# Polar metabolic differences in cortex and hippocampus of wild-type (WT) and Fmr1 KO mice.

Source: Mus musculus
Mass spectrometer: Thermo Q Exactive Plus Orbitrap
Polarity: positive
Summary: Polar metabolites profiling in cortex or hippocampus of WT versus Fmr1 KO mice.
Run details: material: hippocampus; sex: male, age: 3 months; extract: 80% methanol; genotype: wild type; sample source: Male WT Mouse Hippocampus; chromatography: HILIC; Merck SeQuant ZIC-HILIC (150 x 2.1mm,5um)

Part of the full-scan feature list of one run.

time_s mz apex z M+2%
88 516.296 1.4e5 - -
88 481.258 1.3e5 - -
88 554.462 1.3e5 - -
88 647.458 1.3e5 - -
88 614.385 1.2e5 - -
88 510.436 1.2e5 - -
88 466.498 1.2e5 - -
88 396.419 1.1e5 - -
88 592.372 1.1e5 - -
88 370.368 1.1e5 - -
88 371.101 1.0e5 - -
88 408.368 9.4e4 - -
88 534.306 9.3e4 - -
88 219.174 8.4e4 - -
88 623.386 7.3e4 - -
89 782.569 5.1e5 1 18
89 452.482 4.7e5 1 -
89 483.274 3.7e5 1 -
89 470.435 3.3e5 - -
89 368.352 2.7e5 - -
89 737.546 2.3e5 - -
89 806.573 2.2e5 1 -
89 466.410 1.6e5 - -
89 437.303 1.6e5 - -
89 319.190 1.5e5 - -
89 680.421 1.4e5 - -
89 497.253 1.3e5 - -
89 382.404 1.3e5 - -
89 532.290 1.3e5 - -
89 636.399 1.2e5 2 -
89 748.526 1.2e5 - -
89 482.405 9.8e4 - -
89 956.524 8.6e4 - -
89 452.394 8.4e4 - -
89 776.551 7.1e4 - -
90 505.411 4.9e5 1 -
90 339.289 3.7e5 1 -
90 605.550 2.9e5 1 -
90 984.556 2.4e5 1 -
90 816.573 2.1e5 - -
90 694.465 1.9e5 - -
90 515.263 1.8e5 - -
90 810.600 1.8e5 1 -
90 758.569 1.4e5 - -
90 354.336 1.2e5 - -
90 967.529 1.1e5 - -
90 438.467 1.1e5 - -
90 87.839 1.1e5 - -
90 570.359 1.0e5 - -
90 611.338 8.4e4 - -
92 421.317 6.0e5 1 -
92 699.245 5.2e5 1 -
92 666.434 4.7e5 1 -
92 732.555 3.5e5 1 -
92 773.945 2.7e5 1 -
92 703.574 2.7e5 1 -
92 706.538 2.6e5 1 -
92 940.498 1.8e5 2 -
92 513.249 1.8e5 - -
92 386.277 7.4e4 - -
92 84.509 6.9e4 - -
93 729.589 3.3e5 1 -
93 73.025 2.4e5 - -
93 638.402 2.0e5 - -
93 652.417 1.5e5 - -
93 658.412 1.3e5 - -
93 424.363 1.3e5 - -
93 786.600 1.3e5 - -
95 344.262 1.6e5 - -
95 411.287 1.2e5 - -
96 314.269 2.1e5 - -
96 610.335 2.1e5 - -
96 471.439 1.3e5 - -
98 286.237 7.5e5 - -
98 300.253 7.1e5 1 -
98 536.576 5.8e5 1 -
98 281.247 5.6e5 - -
98 480.514 5.4e5 1 -
98 372.293 5.1e5 1 -
98 454.155 4.6e5 - -
98 522.561 4.3e5 1 -
98 299.258 3.9e5 - -
98 378.266 3.8e5 - -
98 494.529 2.6e5 1 -
98 73.137 2.5e5 - -
98 352.321 1.9e5 - -
98 546.524 1.3e5 - -
98 312.290 1.2e5 - -
98 417.336 1.2e5 - -
98 341.361 1.0e5 - -
99 256.263 7.7e5 1 -
99 592.324 4.9e5 1 -
99 550.592 3.0e5 1 -
99 336.326 2.1e5 - -
99 339.345 2.0e5 - -
99 273.262 1.8e5 - -
99 280.263 1.8e5 - -
99 263.237 1.7e5 - -
99 918.986 1.6e5 - -
99 818.589 1.6e5 - -
99 288.199 1.6e5 - -
99 283.263 1.6e5 - -
99 310.310 1.6e5 - -
99 891.658 1.4e5 - -
99 872.644 1.4e5 - -
99 388.342 1.2e5 - -
99 385.306 1.2e5 - -
99 527.317 1.2e5 - -
100 304.175 4.7e5 - -
100 253.216 4.4e5 - -
100 297.242 3.0e5 - -
100 235.205 2.1e5 - -
100 910.486 1.3e5 - -
100 285.161 1.2e5 - -
100 550.547 1.1e5 - -
100 231.251 1.0e5 - -
100 217.195 9.1e4 - -
102 146.980 6.0e5 - -
102 601.334 2.6e5 - -
102 300.290 1.7e5 - -
102 313.237 1.7e5 - -
102 328.321 1.6e5 - -
102 860.314 1.5e5 - -
102 287.149 1.4e5 - -
102 278.248 1.4e5 - -
102 276.232 9.8e4 - -
103 299.162 6.5e5 - -
103 361.273 5.9e5 1 -
103 526.314 3.9e5 - -
103 544.339 3.8e5 - -
103 263.200 3.6e5 - -
103 335.185 3.5e5 - -
103 271.226 3.0e5 - -
103 279.232 2.8e5 - -
103 282.279 2.7e5 - -
103 267.195 2.6e5 - -
103 376.234 2.2e5 - -
103 990.340 2.1e5 - -
103 254.248 2.1e5 - -
103 287.241 1.5e5 - -
103 320.197 1.5e5 - -
103 624.387 1.5e5 - -
103 255.195 1.5e5 - -
103 564.608 1.2e5 - -
103 179.034 1.1e5 - -
103 294.207 1.0e5 - -
105 570.282 6.3e5 1 -
105 123.117 6.2e5 - -
105 583.324 5.8e5 - -
105 244.227 5.6e5 - -
105 326.163 5.1e5 - -
105 295.226 3.6e5 - -
105 318.191 2.8e5 - -
105 610.371 2.7e5 - -
105 295.190 2.5e5 - -
105 191.179 2.5e5 - -
105 237.185 2.5e5 - -
105 555.293 2.2e5 - -
105 325.201 2.1e5 - -
105 736.575 2.1e5 - -
105 526.293 2.0e5 - -
105 328.160 1.9e5 - -
105 921.499 1.8e5 - -
105 221.190 1.7e5 - -
105 309.206 1.7e5 - -
105 311.221 1.7e5 - -
105 918.484 1.6e5 - -
105 392.228 1.4e5 - -
105 157.122 1.4e5 - -
105 265.216 1.3e5 - -
106 242.248 4.9e5 - -
106 332.279 3.6e5 - -
106 256.227 3.4e5 - -
106 269.211 2.8e5 - -
106 251.200 2.4e5 - -
106 334.186 2.1e5 - -
106 603.293 1.8e5 - -
106 621.303 1.7e5 - -
106 268.227 1.5e5 - -
106 225.185 1.3e5 - -
106 281.211 1.2e5 - -
106 453.368 1.2e5 - -
107 271.154 4.7e5 - -
107 149.132 3.4e5 - -
107 454.292 3.2e5 - -
107 105.070 3.1e5 - -
107 537.366 3.0e5 - -
107 239.164 2.9e5 - -
107 288.180 2.9e5 - -
107 269.174 2.6e5 - -
107 596.355 2.4e5 - -
107 299.200 2.2e5 - -
107 175.148 2.0e5 - -
107 249.185 1.6e5 - -
107 348.201 1.5e5 - -
107 302.232 1.5e5 - -
107 302.196 1.5e5 - -
107 239.201 1.4e5 - -
107 341.196 1.2e5 - -
107 304.212 1.2e5 - -
107 343.189 1.2e5 - -
109 335.221 7.6e5 - -
109 214.216 7.0e5 - -
109 317.211 6.1e5 - -
109 230.248 5.9e5 - -
109 235.133 5.4e5 - -
109 567.377 5.0e5 1 -
109 320.207 4.8e5 - -
109 167.107 4.3e5 - -
109 482.324 4.3e5 1 -
109 309.228 4.0e5 - -
109 193.122 3.8e5 - -
109 135.117 3.8e5 - -
109 253.180 3.0e5 - -
109 169.122 2.6e5 - -
109 193.159 2.5e5 - -
109 335.254 2.3e5 - -
109 233.153 2.1e5 - -
109 269.138 2.1e5 - -
109 221.153 2.1e5 - -
109 315.180 1.9e5 - -
109 95.050 1.9e5 - -
109 175.112 1.8e5 - -
109 212.201 1.6e5 - -
109 352.248 1.6e5 - -
109 167.070 1.5e5 - -
109 276.180 1.4e5 - -
109 209.190 1.3e5 - -
109 300.217 1.2e5 - -
109 177.164 1.2e5 - -
109 290.196 1.1e5 - -
110 119.086 6.7e5 - -
110 125.096 5.8e5 - -
110 254.211 5.6e5 - -
110 107.086 5.1e5 - -
110 274.165 4.8e5 - -
110 272.222 4.6e5 - -
110 219.138 3.4e5 - -
110 177.127 3.1e5 - -
110 179.143 3.1e5 - -
110 400.342 3.1e5 - -
110 157.086 3.0e5 - -
110 85.065 2.8e5 - -
110 267.159 2.7e5 - -
110 197.154 2.6e5 - -
110 207.138 2.6e5 - -
110 223.169 2.3e5 - -
110 163.075 2.2e5 - -
110 239.128 2.1e5 - -
110 311.185 2.1e5 - -
110 332.207 2.0e5 - -
110 788.615 2.0e5 - -
110 221.117 1.9e5 - -
110 265.179 1.8e5 - -
110 171.138 1.8e5 - -
110 246.170 1.7e5 - -
110 584.328 1.7e5 - -
110 217.107 1.6e5 - -
110 219.123 1.6e5 - -
110 380.228 1.5e5 - -
110 249.148 1.4e5 - -
110 299.185 1.4e5 - -
110 143.107 1.4e5 - -
110 279.195 1.3e5 - -
110 398.326 1.3e5 - -
110 329.196 9.6e4 - -
112 179.107 5.4e5 - -
112 99.081 5.2e5 - -
112 151.148 3.9e5 - -
112 151.112 3.7e5 - -
112 147.117 3.0e5 - -
112 161.132 2.9e5 - -
112 494.324 2.8e5 - -
112 331.204 2.7e5 - -
112 93.070 2.6e5 - -
112 285.169 2.5e5 - -
112 241.143 2.2e5 - -
112 161.096 1.8e5 - -
112 83.086 1.7e5 - -
112 191.107 1.5e5 - -
112 281.174 1.5e5 - -
112 219.174 1.4e5 - -
112 241.180 1.4e5 - -
112 226.216 1.4e5 - -
113 137.096 7.1e5 - -
113 139.112 6.4e5 - -
113 118.065 6.0e5 - -
113 171.102 6.0e5 - -
113 153.091 5.9e5 - -
113 139.075 5.7e5 - -
113 131.070 4.9e5 - -
113 211.133 4.7e5 - -
113 127.075 4.4e5 - -
113 237.148 3.6e5 - -
113 81.070 3.6e5 - -
113 223.133 3.4e5 - -
113 325.248 3.4e5 - -
113 225.148 3.4e5 - -
113 324.201 3.2e5 - -
113 476.306 3.1e5 - -
113 185.117 3.0e5 - -
113 253.143 2.7e5 - -
113 774.446 2.5e5 - -
113 468.308 2.4e5 - -
113 191.143 2.4e5 - -
113 217.122 2.4e5 - -
113 235.169 2.3e5 - -
113 229.143 2.2e5 - -
113 129.091 2.1e5 - -
113 283.190 2.1e5 - -
113 260.149 2.1e5 - -
113 520.337 2.1e5 - -
113 167.143 2.0e5 - -
113 172.169 1.9e5 - -
113 258.206 1.9e5 - -
113 336.225 1.8e5 - -
113 211.169 1.8e5 - -
113 306.191 1.7e5 - -
113 257.138 1.6e5 - -
113 281.196 1.6e5 - -
113 264.159 1.6e5 - -
113 283.154 1.5e5 - -
113 203.143 1.4e5 - -
113 127.112 1.3e5 - -
113 189.127 1.2e5 - -
113 155.070 1.0e5 - -
113 165.164 1.0e5 - -
115 141.091 7.4e5 - -
115 146.980 6.4e5 - -
115 449.348 5.8e5 - -
115 274.274 5.5e5 - -
115 109.065 5.4e5 - -
115 372.309 5.0e5 1 -
115 336.201 4.6e5 - -
115 181.122 4.5e5 - -
115 165.091 4.3e5 - -
115 200.164 3.8e5 - -
115 209.154 3.7e5 - -
115 279.093 3.6e5 - -
115 216.196 3.1e5 - -
115 197.117 3.1e5 - -
115 195.102 2.8e5 - -
115 292.175 2.8e5 - -
115 262.165 2.8e5 - -
115 215.128 2.8e5 - -
115 251.185 2.7e5 - -
115 762.595 2.7e5 - -
115 165.127 2.7e5 - -
115 214.180 2.4e5 - -
115 137.132 2.3e5 - -
115 201.127 2.2e5 - -
115 301.164 1.9e5 - -
115 159.117 1.9e5 - -
115 258.116 1.8e5 - -
115 520.313 1.6e5 - -
115 187.096 1.5e5 - -
115 294.191 1.5e5 - -
115 243.123 1.5e5 - -
115 81.289 1.1e5 - -
116 344.279 5.7e5 - -
116 184.073 5.4e5 - -
116 432.280 5.2e5 - -
116 125.060 3.7e5 - -
116 278.160 3.5e5 - -
116 240.196 3.3e5 - -
116 337.237 3.3e5 - -
116 370.295 2.9e5 - -
116 301.216 2.7e5 - -
116 107.049 2.6e5 - -
116 213.148 2.6e5 - -
116 209.117 2.5e5 - -
116 352.233 2.2e5 - -
116 183.138 2.1e5 - -
116 213.112 2.0e5 - -
116 113.096 1.9e5 - -
116 181.086 1.9e5 - -
116 289.164 1.9e5 - -
116 111.044 1.8e5 - -
116 343.295 1.6e5 - -
116 328.233 1.6e5 - -
116 225.112 1.6e5 - -
116 186.149 1.5e5 - -
116 151.075 1.4e5 - -
116 194.085 1.4e5 - -
116 237.169 1.4e5 - -
116 143.070 1.2e5 - -
116 117.070 1.1e5 - -
117 155.107 5.9e5 - -
117 388.254 5.9e5 - -
117 172.133 5.3e5 - -
117 303.173 4.9e5 - -
117 319.226 3.8e5 - -
117 267.180 3.3e5 - -
117 287.081 3.0e5 - -
117 684.272 1.9e5 - -
117 83.050 1.8e5 - -
117 330.227 1.5e5 - -
117 203.107 1.4e5 - -
117 97.102 1.3e5 - -
117 73.065 1.1e5 - -
